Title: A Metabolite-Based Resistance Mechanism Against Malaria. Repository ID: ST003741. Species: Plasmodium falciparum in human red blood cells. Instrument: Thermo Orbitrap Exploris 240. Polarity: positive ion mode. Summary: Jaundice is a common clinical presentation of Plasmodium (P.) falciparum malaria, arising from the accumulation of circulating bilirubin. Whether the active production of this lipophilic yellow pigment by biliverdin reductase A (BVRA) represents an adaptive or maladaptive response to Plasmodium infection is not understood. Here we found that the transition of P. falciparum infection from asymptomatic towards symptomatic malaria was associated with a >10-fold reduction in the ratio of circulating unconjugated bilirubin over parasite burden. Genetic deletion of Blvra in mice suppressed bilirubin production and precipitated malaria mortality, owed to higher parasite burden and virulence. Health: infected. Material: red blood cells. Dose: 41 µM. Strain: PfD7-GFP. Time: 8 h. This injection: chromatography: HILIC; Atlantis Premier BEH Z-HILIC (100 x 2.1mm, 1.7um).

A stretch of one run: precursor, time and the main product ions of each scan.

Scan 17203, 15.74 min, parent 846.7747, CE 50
strong (>30%): 732.430

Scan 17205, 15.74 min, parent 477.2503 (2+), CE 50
strong (>30%): 110.071 156.076 228.422
medium (5-30%): 198.372 543.857 842.924

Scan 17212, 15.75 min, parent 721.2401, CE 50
strong (>30%): 627.049

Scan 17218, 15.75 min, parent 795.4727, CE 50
strong (>30%): 84.081 86.097 110.071 322.281 327.208 527.298 563.782 729.684

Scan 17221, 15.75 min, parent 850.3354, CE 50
strong (>30%): 654.358 666.940 767.440

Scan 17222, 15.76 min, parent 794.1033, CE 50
strong (>30%): 84.081 103.105 110.071 328.740 754.142 758.983

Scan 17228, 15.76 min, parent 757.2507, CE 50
strong (>30%): 553.317 654.360
medium (5-30%): 513.253 538.227 655.367 693.374 754.795

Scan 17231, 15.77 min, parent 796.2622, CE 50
strong (>30%): 584.732 646.849

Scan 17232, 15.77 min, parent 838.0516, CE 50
strong (>30%): 414.522 414.592 427.613 444.585 452.930 453.980 462.682 469.785 490.906 526.780 574.739 619.128 624.203 738.636 785.548 786.983 800.044 832.337

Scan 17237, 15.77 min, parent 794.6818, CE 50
strong (>30%): 84.081 86.097 110.072 333.023

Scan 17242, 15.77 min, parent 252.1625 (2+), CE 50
strong (>30%): 84.081
medium (5-30%): 53.746 54.668 56.050 58.065 60.081 73.168 85.065 85.084 100.076 100.591 108.735 112.078 117.102 129.102 133.615 169.097 228.170 228.419 252.162 278.509 375.226
weak (<5%): 102.056

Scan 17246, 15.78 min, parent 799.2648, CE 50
strong (>30%): 467.187 508.572 553.314 767.440

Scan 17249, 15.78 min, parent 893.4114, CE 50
strong (>30%): 479.280 511.126 553.304 654.356 767.449 854.461

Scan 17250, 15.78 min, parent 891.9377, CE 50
strong (>30%): 455.252 767.443 786.544 846.120 862.191 866.491 889.467

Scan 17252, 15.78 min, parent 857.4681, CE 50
strong (>30%): 593.059 639.590

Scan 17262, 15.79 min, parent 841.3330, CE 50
strong (>30%): 467.190 553.312 621.349 654.355 655.364 767.440 768.447 772.929 820.482
medium (5-30%): 445.205 466.277 476.262 524.245 546.260 554.294 636.850 637.334 656.370 693.387 728.393 749.441 750.439 772.428 813.429

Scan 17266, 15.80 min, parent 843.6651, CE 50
strong (>30%): 400.163 553.305 554.281 654.355 668.345 727.832 750.435 767.447 806.679 820.486 841.172

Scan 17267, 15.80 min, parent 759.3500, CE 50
strong (>30%): 448.596 489.352

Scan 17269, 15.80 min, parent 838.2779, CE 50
strong (>30%): 110.071 129.103 241.198 621.794

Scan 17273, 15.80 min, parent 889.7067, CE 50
strong (>30%): 598.323 767.440 887.777 889.697

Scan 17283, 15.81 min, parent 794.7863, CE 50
strong (>30%): 84.081 110.071 175.211 281.330 369.454 418.292

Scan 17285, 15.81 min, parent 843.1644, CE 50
strong (>30%): 433.122 553.313 554.293 767.438 820.490

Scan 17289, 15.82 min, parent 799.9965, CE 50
strong (>30%): 430.430

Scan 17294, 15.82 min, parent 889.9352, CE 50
strong (>30%): 553.306 637.331 654.357 726.388 767.446 768.446 772.427 775.422 820.481 866.500
medium (5-30%): 414.946 524.243 554.309 708.385 791.390

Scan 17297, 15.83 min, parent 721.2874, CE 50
strong (>30%): 465.280

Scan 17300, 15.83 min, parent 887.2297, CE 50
strong (>30%): 110.071 120.081 129.102
medium (5-30%): 167.139

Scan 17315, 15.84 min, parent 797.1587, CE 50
strong (>30%): 467.190 553.309 637.331 654.357 655.362 767.441 768.450
medium (5-30%): 412.219 466.278 476.262 497.214 524.245 536.284 538.222 546.259 554.299 621.347 635.333 656.372 670.369 693.383 708.346 729.410 749.444 772.429 772.923 774.421 795.411

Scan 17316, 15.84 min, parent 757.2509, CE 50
strong (>30%): 467.184 538.225 553.307 592.317 620.860 621.353 637.331 654.358 655.370 708.335

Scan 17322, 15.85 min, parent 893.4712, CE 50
strong (>30%): 553.308 654.361 693.374 748.416 767.439 768.445

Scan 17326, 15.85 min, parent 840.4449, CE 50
strong (>30%): 553.307 654.359 749.446 756.107 767.444

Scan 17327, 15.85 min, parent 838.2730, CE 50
strong (>30%): 110.071 120.081
medium (5-30%): 92.092 181.830 221.968 396.415 407.159

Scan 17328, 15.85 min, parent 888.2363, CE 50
strong (>30%): 410.296

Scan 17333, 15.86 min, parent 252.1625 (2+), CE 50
strong (>30%): 84.081 117.102
medium (5-30%): 71.013 82.065 84.044 94.871 100.076 125.625 129.102 130.086 169.096 228.431 252.162 329.218 375.225 387.693

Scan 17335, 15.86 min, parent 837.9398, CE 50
strong (>30%): 110.071 228.427 244.587
medium (5-30%): 122.270 126.667 136.075 290.070

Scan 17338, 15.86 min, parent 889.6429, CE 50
strong (>30%): 813.408

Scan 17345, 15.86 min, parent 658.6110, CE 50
strong (>30%): 70.065 84.081 86.096 110.071 185.984 543.782

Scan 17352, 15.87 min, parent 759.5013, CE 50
strong (>30%): 602.332 654.361

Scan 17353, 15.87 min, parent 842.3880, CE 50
strong (>30%): 654.361 767.451 804.453

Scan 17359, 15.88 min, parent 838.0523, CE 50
strong (>30%): 110.071 129.102 159.358 228.428 583.926
medium (5-30%): 142.661 163.638

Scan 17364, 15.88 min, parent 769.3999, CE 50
strong (>30%): 84.081 86.097 88.969 110.071 165.012 562.720

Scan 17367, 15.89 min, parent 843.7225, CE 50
strong (>30%): 412.228 441.195 467.189 553.313 654.358 767.439 768.446 772.420 820.466

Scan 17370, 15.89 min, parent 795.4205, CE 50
strong (>30%): 84.081 86.096 102.515 110.071 174.324 228.429

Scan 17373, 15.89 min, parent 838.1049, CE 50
strong (>30%): 110.071 120.081 228.420
medium (5-30%): 97.846 190.138

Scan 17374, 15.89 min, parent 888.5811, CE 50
strong (>30%): 110.071 120.081
medium (5-30%): 129.102 402.163

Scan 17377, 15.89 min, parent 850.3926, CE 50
strong (>30%): 845.480

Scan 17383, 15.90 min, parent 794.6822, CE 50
strong (>30%): 84.081 86.097 110.071 120.027 153.010 460.935

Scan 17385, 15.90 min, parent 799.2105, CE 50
strong (>30%): 467.186 486.415 527.786 564.307 654.354 688.393 723.815 767.446

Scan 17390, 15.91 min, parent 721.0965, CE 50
strong (>30%): 974.039 4025.831

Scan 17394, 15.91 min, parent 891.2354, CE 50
strong (>30%): 524.245 553.312 637.330 654.358 655.362 656.368 749.442 767.441 768.447 772.931 866.509
medium (5-30%): 400.162 445.208 467.186 484.288 527.802 546.262 554.291 612.390 696.359 726.397 770.422 772.424 813.416 820.484 831.471 880.501

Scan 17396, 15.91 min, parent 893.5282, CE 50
strong (>30%): 579.310 654.358 749.432 767.439 768.445 783.671 839.427 878.460

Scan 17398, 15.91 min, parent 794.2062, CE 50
strong (>30%): 84.081 86.096 110.071 127.935 168.980 492.669 755.730
